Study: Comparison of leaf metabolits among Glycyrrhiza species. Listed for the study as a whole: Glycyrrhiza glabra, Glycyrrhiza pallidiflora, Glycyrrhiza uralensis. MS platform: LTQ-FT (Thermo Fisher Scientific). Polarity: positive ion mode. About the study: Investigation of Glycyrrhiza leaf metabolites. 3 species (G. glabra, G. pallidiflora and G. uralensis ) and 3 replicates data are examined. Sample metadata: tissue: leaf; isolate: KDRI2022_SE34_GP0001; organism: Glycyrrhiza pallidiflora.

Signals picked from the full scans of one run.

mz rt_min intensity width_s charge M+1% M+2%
391.158 20.42 2.2e4 13 - - -
373.077 20.45 5.7e4 6 1 25 -
386.202 20.45 2.4e4 7 - - -
235.181 20.47 9.7e4 52 - - -
767.129 20.47 5.9e4 9 1 32 -
762.173 20.47 2.9e4 10 1 33 -
390.093 20.47 2.3e4 26 - - -
395.048 20.50 3.5e4 27 1 15 -
379.039 20.50 2.8e4 39 - - -
395.055 20.50 2.4e4 27 - - -
235.181 20.52 1.0e5 6 1 16 -
380.032 20.52 5.7e4 19 - - -
429.210 20.64 2.8e4 9 1 30 -
379.063 20.64 2.1e4 7 - - -
379.064 20.71 2.1e4 14 - - -
373.077 20.73 5.9e4 21 - - -
453.208 20.73 3.1e4 9 1 17 -
387.126 20.73 2.0e4 19 - - -
396.062 20.76 2.3e4 9 - - -
919.273 20.80 4.4e4 17 1 58 17
577.167 20.83 7.7e4 11 1 30 -
409.187 20.87 3.7e4 6 1 35 -
205.094 20.90 6.8e4 10 1 14 -
246.124 20.90 3.1e4 10 - - -
647.159 20.90 2.3e4 20 - - -
625.177 20.92 7.6e4 19 1 19 -
829.267 20.92 5.4e4 7 1 38 -
569.234 20.92 3.6e4 15 1 30 -
391.147 20.92 3.3e4 10 - - -
379.039 20.92 2.7e4 10 1 23 -
286.627 20.92 2.4e4 9 - - -
453.128 20.92 2.4e4 7 - - -
553.276 20.92 2.4e4 10 - - -
391.154 20.92 2.3e4 12 - - -
607.265 20.92 2.1e4 14 - - -
205.095 20.95 8.4e4 12 1 11 -
759.327 20.95 6.2e4 9 1 38 -
747.233 20.95 4.6e4 12 1 37 -
386.192 20.95 4.2e4 12 1 13 -
377.042 20.95 3.9e4 21 - - -
754.372 20.95 3.6e4 9 1 44 -
286.633 20.95 2.9e4 9 - - -
369.176 20.95 2.7e4 12 - - -
286.627 20.95 2.7e4 9 - - -
1123.363 20.95 2.5e4 12 1 53 -
561.163 20.95 2.2e4 13 - - -
591.182 20.97 5.1e4 9 - - -
742.277 20.97 3.5e4 7 1 25 -
374.108 20.97 3.1e4 6 - - -
205.099 20.97 2.4e4 8 - - -
271.188 20.97 2.2e4 15 - - -
246.125 21.00 2.1e4 7 - - -
611.318 21.02 2.3e4 13 1 40 -
308.001 21.05 5.3e4 19 1 17 -
649.297 21.05 2.2e4 12 - - -
357.082 21.08 3.2e4 11 - - -
665.169 21.08 2.2e4 12 - - -
380.032 21.10 5.4e4 7 1 25 -
652.119 21.10 2.8e4 23 - - -
617.109 21.10 2.2e4 21 - - -
449.084 21.10 2.2e4 9 - - -
429.210 21.12 2.3e4 9 - - -
897.162 21.12 2.1e4 9 1 41 -
674.224 21.15 3.7e4 16 1 42 -
627.121 21.15 2.1e4 10 2 52 -
374.108 21.17 3.6e4 13 - - -
409.074 21.20 4.8e4 10 - - -
377.042 21.20 3.7e4 9 - - -
404.119 21.20 3.1e4 9 - - -
271.188 21.20 2.1e4 17 - - -
379.064 21.22 6.8e4 18 1 17 -
379.039 21.22 3.0e4 26 - - -
467.174 21.22 2.2e4 11 1 26 -
467.183 21.22 2.1e4 14 - - -
883.210 21.24 7.1e4 16 1 54 12
380.032 21.24 6.6e4 28 - - -
308.001 21.24 6.3e4 13 - - -
448.181 21.24 5.2e4 16 1 17 -
374.108 21.24 4.6e4 13 - - -
448.189 21.24 3.8e4 16 1 28 -
765.149 21.24 3.3e4 11 1 40 -
387.092 21.24 3.0e4 10 - - -
823.265 21.24 2.6e4 11 1 27 -
462.219 21.24 2.0e4 11 1 24 -
361.566 21.24 2.0e4 6 - - -
441.100 21.24 1.9e4 13 1 19 -
357.082 21.27 5.2e4 18 1 13 -
735.139 21.27 3.6e4 16 1 30 -
484.087 21.29 2.7e4 17 - - -
789.209 21.29 2.4e4 14 1 36 -
382.207 21.31 2.4e4 6 - - -
379.064 21.34 6.7e4 11 - - -
387.163 21.34 2.5e4 6 - - -
309.998 21.41 5.0e4 78 - - -
382.207 21.43 4.2e4 12 1 19 -
377.042 21.43 3.8e4 27 - - -
271.188 21.43 2.3e4 20 - - -
747.233 21.45 5.0e4 11 1 32 -
387.163 21.45 3.8e4 11 - - -
309.999 21.48 4.4e4 6 - - -
386.192 21.48 3.4e4 11 - - -
742.278 21.48 3.0e4 11 1 28 -
387.126 21.50 7.2e4 6 - - -
759.327 21.50 6.4e4 9 1 42 -
754.372 21.50 3.3e4 8 - - -
391.147 21.50 3.0e4 11 1 22 -
410.246 21.50 2.5e4 7 - - -
453.128 21.50 2.4e4 11 - - -
794.440 21.53 1.9e4 9 - - -
799.395 21.56 3.3e4 9 - - -
568.297 21.59 5.5e4 10 1 26 -
573.252 21.59 5.0e4 10 1 35 -
409.232 21.59 4.2e4 10 1 31 -
964.347 21.62 2.1e4 11 - - -
493.196 21.62 2.0e4 13 - - -
382.171 21.65 1.0e5 19 1 12 -
513.170 21.65 2.1e4 9 2 89 -
382.161 21.65 1.9e4 19 - - -
347.134 21.65 1.9e4 19 - - -
839.463 21.67 3.5e4 11 1 55 -
229.180 21.67 3.5e4 9 - - -
346.150 21.67 2.9e4 6 - - -
960.316 21.67 2.0e4 8 - - -
1009.369 21.70 8.6e4 11 1 51 -
323.074 21.70 6.5e4 6 - - -
380.032 21.70 5.9e4 19 1 28 -
391.233 21.70 5.9e4 8 1 20 -
817.481 21.70 5.0e4 9 1 43 -
431.213 21.70 4.9e4 14 1 24 -
834.507 21.70 4.8e4 11 1 52 -
289.569 21.70 4.0e4 8 - - -
387.116 21.70 3.3e4 19 - - -
271.188 21.70 2.3e4 12 - - -
987.324 21.70 2.3e4 9 1 52 -
773.381 21.70 2.1e4 9 - - -
943.289 21.70 2.0e4 9 - - -
987.362 21.70 2.0e4 7 - - -
731.311 21.72 8.0e4 10 1 30 -
373.213 21.72 6.6e4 10 1 15 -
373.219 21.72 4.3e4 13 - - -
726.355 21.72 2.9e4 10 - - -
492.227 21.72 2.6e4 17 - - -
782.346 21.72 2.1e4 12 - - -
731.274 21.72 2.0e4 7 - - -
1004.348 21.72 2.0e4 10 1 51 -
787.301 21.72 1.9e4 10 1 44 -
429.209 21.74 2.6e4 9 - - -
709.329 21.74 1.9e4 7 - - -
832.492 21.77 2.2e4 10 - - -
311.995 21.79 2.0e4 16 - - -
405.212 21.79 1.9e4 9 - - -
346.150 21.82 6.5e4 14 - - -
1002.398 21.82 6.2e4 12 1 51 -
429.210 21.82 5.6e4 9 1 20 -
729.295 21.82 5.2e4 10 1 30 -
289.569 21.82 4.4e4 7 2 25 -
813.450 21.82 3.8e4 6 1 48 -
780.330 21.82 3.8e4 9 - - -
1007.354 21.82 3.7e4 10 1 52 -
424.254 21.82 3.6e4 9 - - -
835.431 21.82 3.6e4 7 - - -
985.372 21.82 2.9e4 13 1 62 -
785.285 21.82 2.7e4 9 1 37 -
724.340 21.82 2.6e4 10 1 43 -
379.063 21.82 1.9e4 16 - - -
830.475 21.82 1.9e4 7 - - -
351.105 21.86 2.4e4 9 - - -
318.119 21.89 5.4e4 20 - - -
924.293 21.89 4.2e4 13 1 56 -
623.159 21.89 4.0e4 16 1 31 -
379.039 21.89 3.3e4 7 - - -
323.067 21.89 2.9e4 19 - - -
929.249 21.89 1.9e4 13 1 58 -
901.218 21.91 8.0e4 14 1 44 -
896.262 21.91 7.4e4 13 1 58 14
289.576 21.91 4.5e4 28 2 24 -
459.095 21.91 3.7e4 9 2 31 -
289.578 21.91 3.5e4 26 2 32 -
370.592 21.91 2.9e4 11 2 54 -
289.574 21.91 2.8e4 30 2 44 -
289.569 21.94 6.8e4 12 2 24 -
598.124 21.94 5.0e4 10 2 61 -
601.132 21.96 1.0e5 16 1 31 -
382.171 21.96 6.4e4 7 - - -
1179.276 21.96 4.2e4 11 1 62 26
601.108 21.96 2.4e4 14 - - -
487.089 21.96 2.4e4 7 - - -
943.289 21.98 2.4e4 10 1 69 -
403.196 21.98 2.3e4 7 - - -
957.208 22.01 6.9e4 14 1 50 -
952.252 22.01 4.4e4 17 1 46 -
323.074 22.01 4.3e4 10 - - -
357.081 22.01 2.8e4 6 - - -
960.315 22.01 2.3e4 9 - - -
379.039 22.03 2.5e4 9 - - -
348.166 22.03 2.0e4 13 - - -
374.108 22.06 6.4e4 6 - - -
389.217 22.06 2.2e4 6 - - -
743.202 22.06 2.1e4 14 - - -
235.181 22.08 8.5e4 6 - - -
